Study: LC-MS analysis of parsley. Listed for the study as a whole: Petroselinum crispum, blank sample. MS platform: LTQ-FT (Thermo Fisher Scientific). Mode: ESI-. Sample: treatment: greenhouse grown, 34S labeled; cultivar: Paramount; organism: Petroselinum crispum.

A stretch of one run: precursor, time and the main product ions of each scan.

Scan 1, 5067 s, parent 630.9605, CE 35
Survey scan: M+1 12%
strong (>30%): 280.9785 331.0419 381.0879 585.1247 587.3930
medium (5-30%): 269.3143 282.0741 299.1686 318.7979 415.2825 465.0529 475.4510 481.0796 563.0949 584.2744 586.0628 605.5804 612.2307

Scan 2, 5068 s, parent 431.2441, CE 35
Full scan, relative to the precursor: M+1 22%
strong (>30%): 145.0190
medium (5-30%): 163.0293 268.9929 359.3867 413.1171
weak (<5%): 168.8585 347.1563 403.2077 412.2005

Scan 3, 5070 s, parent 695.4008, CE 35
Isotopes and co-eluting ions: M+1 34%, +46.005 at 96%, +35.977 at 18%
strong (>30%): 630.9802
medium (5-30%): 441.4276 463.2563 501.2621 677.3189
weak (<5%): 415.3733 445.2921 648.8452 651.2281 676.5755

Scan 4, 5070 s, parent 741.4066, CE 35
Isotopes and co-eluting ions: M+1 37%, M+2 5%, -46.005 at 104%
strong (>30%): 485.3862 486.0641 505.2349 605.1796 695.0334 722.5468 723.4809
medium (5-30%): 255.0555 277.3441 383.2993 431.0842 433.2191 483.3981 571.3846 637.2912 661.3398 672.1157 687.2939

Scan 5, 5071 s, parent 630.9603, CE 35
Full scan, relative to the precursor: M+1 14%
strong (>30%): 280.9422 331.1299 431.0878 563.3230
medium (5-30%): 269.0012 319.0951 369.1113 381.0796 382.4077 432.2238 441.2248 458.6985 480.8793 512.9847 519.4460 564.3222 566.7864 613.5500

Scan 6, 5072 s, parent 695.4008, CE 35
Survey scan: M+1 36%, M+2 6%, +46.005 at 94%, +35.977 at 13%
strong (>30%): 630.9473
medium (5-30%): 249.1772 441.4437 463.4410 501.2478 651.2764 677.3712
weak (<5%): 209.1367 415.3771 445.1770

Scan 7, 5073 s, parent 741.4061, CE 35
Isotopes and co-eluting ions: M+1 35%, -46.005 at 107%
strong (>30%): 505.2907 605.1520 695.0108 722.1230 723.0192
medium (5-30%): 277.3368 399.0219 483.3308 485.3591 487.2025 595.0616 653.2718 674.8832 687.3039 693.6990 696.9236 706.4149 724.5424

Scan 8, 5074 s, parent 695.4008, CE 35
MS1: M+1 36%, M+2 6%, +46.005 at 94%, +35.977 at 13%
strong (>30%): 463.2166 632.0016 678.2913
medium (5-30%): 208.9513 227.1049 279.3514 415.4387 445.8463 459.4083 460.1697 464.1871 501.9353 502.5848 534.4378 631.1465 636.7903 652.1279 677.3474

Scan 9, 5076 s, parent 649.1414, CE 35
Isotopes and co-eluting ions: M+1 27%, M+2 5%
strong (>30%): 605.2475
weak (<5%): 589.3090 603.3041

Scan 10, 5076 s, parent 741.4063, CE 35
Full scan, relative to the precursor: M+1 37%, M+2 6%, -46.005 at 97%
strong (>30%): 505.3661 506.2990 640.0892 694.4477 696.2627 698.1275 724.2667
medium (5-30%): 350.2610 413.2731 461.2342 518.8858 520.6872 553.5339 560.7324 591.2812 682.4922 698.8627 725.0378

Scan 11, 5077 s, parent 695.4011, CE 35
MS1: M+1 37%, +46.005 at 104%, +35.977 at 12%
strong (>30%): 415.2676 441.4228 463.3865 631.1609 631.9667 677.4395 678.4161
medium (5-30%): 209.1413 227.1726 250.3095 253.0628 279.2037 416.4338 445.2939 459.4683 464.4354 477.4913 502.3431

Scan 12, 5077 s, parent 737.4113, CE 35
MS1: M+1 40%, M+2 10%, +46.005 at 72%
strong (>30%): 501.3761 519.4712 621.4509 719.6861
medium (5-30%): 307.3424 313.1261 405.3672 459.3459 483.5882 491.7516 561.3418 581.2869 586.9539 639.4149 676.7169 694.4371 701.3914 719.0768

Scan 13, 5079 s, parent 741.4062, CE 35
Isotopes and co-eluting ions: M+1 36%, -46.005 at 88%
strong (>30%): 433.0451 505.4816 508.6097 696.1755 698.2493
medium (5-30%): 269.1808 279.2138 323.3203 339.0724 479.6993 506.4552 507.7311 587.6028 646.2698 670.3951 674.3911 707.1738 724.4401

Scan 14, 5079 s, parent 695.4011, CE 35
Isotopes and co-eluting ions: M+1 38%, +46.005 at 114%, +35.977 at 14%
strong (>30%): 415.2587 441.2591 463.3486 631.9448 677.3049 678.2532
medium (5-30%): 208.9514 227.2210 249.2873 250.1057 279.1902 413.4617 416.3223 442.2531 445.3503 459.4566 464.3587 539.2409

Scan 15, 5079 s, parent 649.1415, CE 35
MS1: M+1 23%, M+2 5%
strong (>30%): 605.1951
weak (<5%): 588.2381 589.2491 603.4932

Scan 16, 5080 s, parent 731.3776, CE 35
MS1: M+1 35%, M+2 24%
strong (>30%): 209.0937 249.2210 445.2058 687.2139
medium (5-30%): 269.1203 279.2990 331.0350 461.3471 494.5068 495.5211 599.4940 627.1462 677.2188 685.5102 694.2335 695.2164 704.8116 713.4587

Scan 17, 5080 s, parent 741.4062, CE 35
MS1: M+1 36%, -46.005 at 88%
strong (>30%): 507.3668
medium (5-30%): 255.3103 277.2821 279.3204
weak (<5%): 413.2045

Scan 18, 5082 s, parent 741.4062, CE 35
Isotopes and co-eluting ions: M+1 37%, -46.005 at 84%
strong (>30%): 281.3316 381.1564 412.0277 446.3470 461.5020 483.4376 505.5498 606.4612 663.5798 674.2358 696.2031 697.3976 732.9614
medium (5-30%): 459.1222 472.8234 656.5207 688.7800 698.7607

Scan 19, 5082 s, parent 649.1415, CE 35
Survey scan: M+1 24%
strong (>30%): 605.2722
weak (<5%): 631.2145

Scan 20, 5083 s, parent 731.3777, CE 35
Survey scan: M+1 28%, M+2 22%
strong (>30%): 209.0765 249.2242 695.1962
medium (5-30%): 331.0604 415.2883 445.0734 485.1142 487.0648 543.3041 629.1350 673.4352 676.8833 684.5778 686.6924 688.4245 712.3563 713.6743 715.4327

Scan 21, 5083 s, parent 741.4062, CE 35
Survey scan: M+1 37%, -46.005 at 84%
strong (>30%): 507.2367
medium (5-30%): 255.2925 277.2216
weak (<5%): 412.8159 415.3167 505.4030

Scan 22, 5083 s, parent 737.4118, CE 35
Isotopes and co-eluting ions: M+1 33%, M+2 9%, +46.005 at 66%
strong (>30%): 501.2199 519.5138 621.4561 701.3408 719.3135
medium (5-30%): 279.1947 403.2815 427.3136 477.1852 483.4327 595.2407 639.3734 653.0975 677.5305 679.3775 692.7651 693.6507 715.2546

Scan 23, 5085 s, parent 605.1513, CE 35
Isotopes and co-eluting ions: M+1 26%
strong (>30%): 269.0743 473.2361 563.2419
medium (5-30%): 311.1530 443.2117 545.2543
weak (<5%): 455.2017

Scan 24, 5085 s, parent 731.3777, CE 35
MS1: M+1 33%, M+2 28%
strong (>30%): 209.0454 249.2404 445.0839
medium (5-30%): 227.1190 252.7662 280.7970 331.0333 381.0590 388.9834 485.2181 499.5710 531.3069 671.5315 677.1768 695.1253 710.7737 713.4372 715.1995

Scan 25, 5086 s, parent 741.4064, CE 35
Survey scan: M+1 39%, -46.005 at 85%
strong (>30%): 507.2814
medium (5-30%): 277.2982 279.1947
weak (<5%): 415.2888 487.1810

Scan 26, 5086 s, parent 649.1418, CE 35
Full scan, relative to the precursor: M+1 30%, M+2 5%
strong (>30%): 605.6898 606.3650
medium (5-30%): 350.2025 435.3671 631.5307
weak (<5%): 311.0300 505.4858 512.0667 533.4791 545.7813 551.6785 587.6928 589.6396 603.0266 604.1070 614.6368 627.1998 633.3467

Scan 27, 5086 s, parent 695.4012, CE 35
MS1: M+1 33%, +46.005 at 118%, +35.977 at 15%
strong (>30%): 250.2354 252.9773 443.5342 460.4214 461.3616 463.7689 487.9087 539.2490 591.3969 633.3601 639.1593 651.2373 678.3615 679.3270
medium (5-30%): 391.2037 441.2990 625.2750 689.5591

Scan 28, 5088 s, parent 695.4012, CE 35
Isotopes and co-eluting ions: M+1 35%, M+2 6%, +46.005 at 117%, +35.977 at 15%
strong (>30%): 678.6954 679.3655
medium (5-30%): 212.9659 227.2805 249.2285 415.4494 431.4249 441.3018 442.3326 446.2061 447.2037 463.2617 464.2756 465.4877 553.5421 563.2202 639.3165 691.2446

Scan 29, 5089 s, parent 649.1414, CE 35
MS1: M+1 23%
strong (>30%): 606.2952
medium (5-30%): 631.7331
weak (<5%): 316.3806 503.2839 519.2242 520.3516 549.2327 569.4830 582.2073 589.3593 591.4135 604.2252 621.3431

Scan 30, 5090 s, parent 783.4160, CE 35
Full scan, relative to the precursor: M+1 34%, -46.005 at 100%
strong (>30%): 621.4348 719.4195 737.1867
medium (5-30%): 236.2149 289.2467 323.0559 345.2963 499.4435 605.0597 639.1556 693.2741 720.3442 738.8591 739.4920 765.4487
weak (<5%): 298.0413 575.5571 652.9067

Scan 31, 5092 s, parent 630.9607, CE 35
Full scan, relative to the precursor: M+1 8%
strong (>30%): 281.1180 330.9803 380.9744 563.2937 585.1691
medium (5-30%): 218.9577 299.2651 369.0775 370.0422 379.0262 430.9694 475.2015 484.5176 519.1283 558.7186 562.6885 569.2691 613.3196

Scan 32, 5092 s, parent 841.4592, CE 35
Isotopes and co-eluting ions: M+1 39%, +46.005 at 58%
strong (>30%): 379.2296 397.2238 591.2682 609.3004
medium (5-30%): 415.3073 551.5391 629.1329 642.2421 647.3061 675.1972 755.4193 781.2913 805.5702 806.7079 823.2280
weak (<5%): 287.0429 484.5429 727.3242

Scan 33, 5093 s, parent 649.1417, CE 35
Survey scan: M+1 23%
strong (>30%): 606.2444
medium (5-30%): 386.9977 574.6689 604.3178 605.0278
weak (<5%): 503.0996 551.3461 561.3334 562.1663 577.9586 588.6133 591.5145 603.4733 609.9009 636.2631

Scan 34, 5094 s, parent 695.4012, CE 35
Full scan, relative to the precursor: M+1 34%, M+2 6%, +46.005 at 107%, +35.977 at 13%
strong (>30%): 630.9721 677.3382
medium (5-30%): 209.0971 249.2518 441.3893 463.4434
weak (<5%): 414.8977 433.3843 445.3309 459.3101 461.4355 462.5051 501.2135 649.0314 651.0263 675.0209 676.4901

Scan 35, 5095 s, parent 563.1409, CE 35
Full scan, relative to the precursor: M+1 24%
strong (>30%): 269.0362
medium (5-30%): 431.1705 443.1686
weak (<5%): 311.1071 413.1046

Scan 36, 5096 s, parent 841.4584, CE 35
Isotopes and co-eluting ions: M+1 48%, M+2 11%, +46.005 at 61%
strong (>30%): 397.1996 591.1987 629.1317 647.0121
medium (5-30%): 361.3530 379.2681 415.3457 480.9446 609.3228 719.4914 723.6675 727.2271 736.9610 756.8323 769.5759 779.3720 781.3237 797.1398

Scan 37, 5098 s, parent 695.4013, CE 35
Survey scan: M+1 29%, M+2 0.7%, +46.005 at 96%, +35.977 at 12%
strong (>30%): 631.0276
medium (5-30%): 415.3264 441.3058 463.4058 677.2295
weak (<5%): 209.0399 249.2395 279.2707 443.9789 459.4169 462.7625 501.2823 651.1829

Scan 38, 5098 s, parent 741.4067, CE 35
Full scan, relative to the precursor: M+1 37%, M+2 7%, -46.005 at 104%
strong (>30%): 255.2877 357.1498 470.9155 481.2623 505.2358 669.6807 694.9323 722.9341
medium (5-30%): 405.1176 449.3567 563.2639 577.4179 579.7999 656.8026 674.3032 695.6282 697.4763 705.2461

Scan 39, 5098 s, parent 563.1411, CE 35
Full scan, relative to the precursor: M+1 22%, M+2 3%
strong (>30%): 269.0943
medium (5-30%): 431.1949
weak (<5%): 311.1931 413.1940 443.1411

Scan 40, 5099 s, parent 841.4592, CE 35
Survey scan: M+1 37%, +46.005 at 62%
strong (>30%): 379.2552 397.1633 591.1706 609.2697 629.1262
medium (5-30%): 235.2299 249.2515 415.2723 555.2681 647.2947 706.7960 756.9813 777.2353 781.6274 795.3483 796.7924 805.6205 823.5471

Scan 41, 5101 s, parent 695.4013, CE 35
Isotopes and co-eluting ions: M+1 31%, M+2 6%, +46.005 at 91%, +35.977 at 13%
strong (>30%): 630.9440
medium (5-30%): 415.1732 441.3237 463.4165 677.4446
weak (<5%): 227.0904 249.1302 279.2058 445.2233 650.8260 676.7937

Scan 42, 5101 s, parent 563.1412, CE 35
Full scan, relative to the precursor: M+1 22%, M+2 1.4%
strong (>30%): 269.0796
medium (5-30%): 431.1144
weak (<5%): 311.1784 443.2800

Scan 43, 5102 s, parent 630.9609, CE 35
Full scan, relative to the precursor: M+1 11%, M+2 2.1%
strong (>30%): 281.0259 331.0474 381.0509 431.0563 563.1119 585.2784
medium (5-30%): 268.9498 319.0341 369.1468 396.3676 434.2454 534.7108 555.4713 565.6285 576.4445 587.7296 594.2465 612.3716

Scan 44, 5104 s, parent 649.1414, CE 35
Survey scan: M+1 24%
strong (>30%): 605.1967
weak (<5%): 603.3188 631.5583

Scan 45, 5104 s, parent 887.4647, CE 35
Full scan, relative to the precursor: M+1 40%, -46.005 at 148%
strong (>30%): 545.4918 551.2592 705.4636 706.2275 727.4517 763.0364 773.2931 815.2753 818.8737 851.2872 867.0291 869.1257
medium (5-30%): 498.1400 621.0456 676.7653 737.3032 842.8528 866.3503

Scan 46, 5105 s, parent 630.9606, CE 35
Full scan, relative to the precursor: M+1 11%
strong (>30%): 281.1330 319.0866 330.9776 381.1284 430.9648 481.2186 613.2603
medium (5-30%): 269.1080 368.6583 429.0369 563.1068 584.6496 585.2833 586.2331 587.0638 594.3816 595.8701 612.6446

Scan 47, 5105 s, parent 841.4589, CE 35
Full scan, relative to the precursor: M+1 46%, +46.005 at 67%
strong (>30%): 379.1286 380.2474 591.1534 592.2606 630.1677
medium (5-30%): 277.1945 305.0909 397.3421 398.4066 415.2229 609.0236 628.9023 648.1753 780.4144 796.0755 797.2145 806.3564 824.1818

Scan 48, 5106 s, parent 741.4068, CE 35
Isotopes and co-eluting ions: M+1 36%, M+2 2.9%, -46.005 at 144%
strong (>30%): 277.1891 488.9318 505.2340
medium (5-30%): 223.1411 396.9453 479.4133 483.2388 485.3446 492.7170 507.0652 577.1544 585.1834 603.9263 630.9900 673.2504 689.5588 705.1567 710.9435

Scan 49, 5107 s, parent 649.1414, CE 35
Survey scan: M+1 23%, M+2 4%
strong (>30%): 605.1993
weak (<5%): 446.2526 631.4338

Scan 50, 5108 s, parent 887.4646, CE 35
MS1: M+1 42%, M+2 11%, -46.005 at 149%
strong (>30%): 455.1681 693.4480 752.9782 813.5798 825.2366 851.4471 867.2545
medium (5-30%): 319.2124 388.9993 637.7565 641.5624 799.6854 803.4288 807.5764 865.9836 869.8132

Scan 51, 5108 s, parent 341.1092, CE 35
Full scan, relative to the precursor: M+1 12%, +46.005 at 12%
strong (>30%): 179.0054 183.0358 297.0742 323.3089 325.3101
medium (5-30%): 100.9526 113.1215 118.8912 131.0072 143.0198 160.8791 184.1350 185.0485 256.9973 273.0066 279.1501 322.2233 324.1198

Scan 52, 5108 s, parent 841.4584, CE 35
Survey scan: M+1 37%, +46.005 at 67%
strong (>30%): 379.2424 397.2734 398.1251 591.2532 592.3796 609.2142 610.2479 629.9839 647.1938 782.3892
medium (5-30%): 467.9496 629.3015 648.1516 731.6298 780.2931 784.2267 806.5490 821.8365

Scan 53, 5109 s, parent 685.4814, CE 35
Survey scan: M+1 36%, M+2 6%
strong (>30%): 279.2639 280.3162
medium (5-30%): 255.3110 256.2803 423.2798
weak (<5%): 405.2452 424.2843 448.3510 467.5173 513.3792 630.4896 641.7675 664.7809 669.1379

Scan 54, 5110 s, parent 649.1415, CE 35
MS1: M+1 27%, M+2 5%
strong (>30%): 605.2213
weak (<5%): 479.3643 546.4634 587.5470 588.8621

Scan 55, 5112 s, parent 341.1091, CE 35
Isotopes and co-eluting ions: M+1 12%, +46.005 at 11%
strong (>30%): 179.0135 323.2391
medium (5-30%): 101.0483 113.0559 119.0250 143.0688 161.1087 182.9778 184.0857 184.9829 280.8859 295.2918 297.2409 322.0889 325.3032
weak (<5%): 298.2015 309.2311 313.3038

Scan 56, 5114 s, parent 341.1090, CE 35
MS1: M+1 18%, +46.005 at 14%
strong (>30%): 178.9775 297.3011 323.3542
medium (5-30%): 112.9832 119.1529 143.0755 149.0700 160.9321 182.9218 184.1830 185.1028 214.0300 279.2349 293.2626 311.3465 322.1790 325.3344
weak (<5%): 284.1087

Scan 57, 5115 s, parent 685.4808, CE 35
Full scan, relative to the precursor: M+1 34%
strong (>30%): 255.2274 279.2696 280.3277
medium (5-30%): 256.3194 423.2989 424.0760
weak (<5%): 431.8865 567.1633 640.4152 643.1403 650.1874 658.6483 660.2306 668.1747 671.0260

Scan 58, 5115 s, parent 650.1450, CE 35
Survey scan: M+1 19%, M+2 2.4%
strong (>30%): 606.2291
medium (5-30%): 470.2012 562.2866 603.5367 604.5177 631.4537 632.2790
weak (<5%): 294.3586 300.1588 414.0359 446.1109 452.4601 479.6516 531.1954 547.3646 558.9706 587.7896 612.0590

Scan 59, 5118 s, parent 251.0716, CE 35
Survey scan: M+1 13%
strong (>30%): 151.0264 207.0835 208.1158 209.1908 233.0883
medium (5-30%): 120.0578 129.0763 149.0640 171.1762 179.0077 181.0736 193.2144 205.1227 206.2209 222.0492 234.9813

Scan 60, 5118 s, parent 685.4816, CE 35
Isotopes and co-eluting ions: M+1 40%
strong (>30%): 279.3502 280.3472
medium (5-30%): 423.3915 424.3847 431.3621
weak (<5%): 618.9051 640.5256 656.8741 667.9497 668.8835
